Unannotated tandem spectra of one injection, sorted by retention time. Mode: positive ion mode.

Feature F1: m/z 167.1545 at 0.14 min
strong (>30%): 84.960
medium (5-30%): 102.970 167.155 143.997
weak (<5%): 125.987 120.981 128.020

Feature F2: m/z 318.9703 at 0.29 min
strong (>30%): 203.053 80.948 135.003 82.945
medium (5-30%): 138.907 140.904 191.041 204.056
weak (<5%): 190.098 200.860

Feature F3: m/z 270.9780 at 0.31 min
strong (>30%): 135.003 80.948
medium (5-30%): 104.992 82.945 214.007 234.982 96.922
weak (<5%): 213.000 116.993 165.014 203.053 136.007 90.977 212.975

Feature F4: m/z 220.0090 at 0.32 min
strong (>30%): 162.050
medium (5-30%): 82.945 90.977 177.061 159.051 164.030 62.982
weak (<5%): 203.053 163.054 88.997 116.993 202.072 80.948 90.055 160.983 132.988 104.993 166.944 97.029 128.993

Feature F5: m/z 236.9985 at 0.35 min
strong (>30%): 132.988 176.066
medium (5-30%): 236.998 103.013 62.982 80.948 147.003 177.070 90.977 177.062
weak (<5%): 218.988 131.008 180.895 156.987 169.986 190.993 58.066 82.945 126.128 220.081 174.998 199.992

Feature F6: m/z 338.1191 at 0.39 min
strong (>30%): 176.066
medium (5-30%): 135.003 248.087 80.948 164.921 177.070 338.119
weak (<5%): 82.945 234.982 90.977 226.046 203.053 161.019 164.030 177.063 104.993

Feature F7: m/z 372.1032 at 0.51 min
strong (>30%): 210.051
medium (5-30%): 80.948 282.072 372.103 211.054 135.003 283.075
weak (<5%): 82.945 90.977 260.752 252.765 127.128 153.042 123.866 64.023 66.932

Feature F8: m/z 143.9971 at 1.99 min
strong (>30%): 84.960
medium (5-30%): 100.112 102.970 114.115
weak (<5%): 121.966 120.981 72.081 122.019 120.024

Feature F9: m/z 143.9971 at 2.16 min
strong (>30%): 84.960
medium (5-30%): 100.112 102.970 114.115 121.966
weak (<5%): 120.024 72.081 120.981 56.965 122.019 125.987

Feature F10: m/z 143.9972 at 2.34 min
strong (>30%): 84.960
medium (5-30%): 100.112 114.115 102.970 121.966
weak (<5%): 120.981 72.081 120.024 122.020 125.987 56.965

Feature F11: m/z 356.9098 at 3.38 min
strong (>30%): 90.977 220.935
medium (5-30%): 288.922
weak (<5%): 249.210 125.150 117.052

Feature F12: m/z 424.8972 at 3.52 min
strong (>30%): 90.977 220.934 288.922
medium (5-30%): 326.246 305.775 167.213
weak (<5%): 62.074 65.995

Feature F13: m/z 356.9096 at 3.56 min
strong (>30%): 90.977 220.935
medium (5-30%): 288.923 91.892
weak (<5%): 198.032 155.028 284.785 71.049 56.030

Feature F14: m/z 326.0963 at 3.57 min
strong (>30%): 326.096
medium (5-30%): 311.072 59.050 80.948 296.049
weak (<5%): 125.003 201.183 212.083 82.945 255.745 72.933 87.890

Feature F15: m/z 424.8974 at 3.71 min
strong (>30%): 90.977 220.935 288.923
medium (5-30%): 80.948 253.163 227.842 181.160
weak (<5%): 59.050

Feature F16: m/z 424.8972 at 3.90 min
strong (>30%): 90.977 220.935
medium (5-30%): 288.922 80.948 289.745
weak (<5%): 279.069 140.043 307.029 181.813 83.972 96.915 76.889 63.977

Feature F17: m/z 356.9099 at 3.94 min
strong (>30%): 90.977 220.935
medium (5-30%): 288.922
weak (<5%): 221.938 91.892 247.980 318.873 163.861 102.054 51.072

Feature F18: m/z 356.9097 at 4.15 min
strong (>30%): 90.977 220.935
medium (5-30%): 288.922 91.891
weak (<5%): 80.948 221.939 289.924 127.985 291.002 119.942 77.937 183.177 165.036

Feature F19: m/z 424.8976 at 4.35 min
strong (>30%): 90.977 220.935 288.922
medium (5-30%): 80.948 417.802 137.111 190.856 232.929
weak (<5%): 81.981 124.059 67.979 93.941 68.983 56.902

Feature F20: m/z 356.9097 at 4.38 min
strong (>30%): 90.977 220.935
medium (5-30%): 288.922
weak (<5%): 80.948 91.890 113.111 199.233 181.954 199.243 148.025 95.978

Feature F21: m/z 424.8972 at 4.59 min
strong (>30%): 90.977 220.935 288.922
weak (<5%): 238.945 388.354 337.655 146.869 94.998 159.896

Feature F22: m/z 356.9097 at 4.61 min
strong (>30%): 90.977 220.935
medium (5-30%): 288.922
weak (<5%): 80.948 289.926 345.073 93.940 203.205 59.050

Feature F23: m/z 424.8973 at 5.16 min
strong (>30%): 90.977 220.935 288.922
medium (5-30%): 80.948
weak (<5%): 91.892 337.126 327.906 145.136 123.042 368.380 82.945 88.884

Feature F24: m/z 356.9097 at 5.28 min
strong (>30%): 90.977 220.935
medium (5-30%): 288.922 91.891
weak (<5%): 80.948 221.938 226.160 133.086 158.964 172.170 128.057

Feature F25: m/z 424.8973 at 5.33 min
strong (>30%): 90.977 220.935
medium (5-30%): 288.922 80.948
weak (<5%): 377.352 64.978 346.924 373.747 177.904 334.149 71.881

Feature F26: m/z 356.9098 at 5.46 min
strong (>30%): 90.977 220.935
medium (5-30%): 288.922
weak (<5%): 289.175 80.948 154.090 105.005 329.202 178.797 290.151 241.889

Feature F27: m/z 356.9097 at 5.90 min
strong (>30%): 90.977 220.935
medium (5-30%): 288.922 80.948
weak (<5%): 305.121 110.987 123.892 67.047 75.037

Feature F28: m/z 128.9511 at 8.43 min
strong (>30%): 87.004 113.964
medium (5-30%): 77.999 96.009 86.007 88.953
weak (<5%): 111.969 87.055 110.020 112.967

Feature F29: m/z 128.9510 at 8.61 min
strong (>30%): 87.004 113.964
medium (5-30%): 88.953 77.999 87.055 96.009 86.007
weak (<5%): 100.024 84.081 105.004 106.963 86.956 111.969 95.012 112.967 60.045

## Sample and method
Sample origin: Homo sapiens
Acquired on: Q Exactive
Study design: Untargeted LC-MS metabolomics of human serum samples from a large collection. The runs include serum samples, blanks and pooled QC mixes across several plates, with no defined comparison groups.
Run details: material: serum
Project: U19 T1000 Serum Untargeted Metabolomics
Accession: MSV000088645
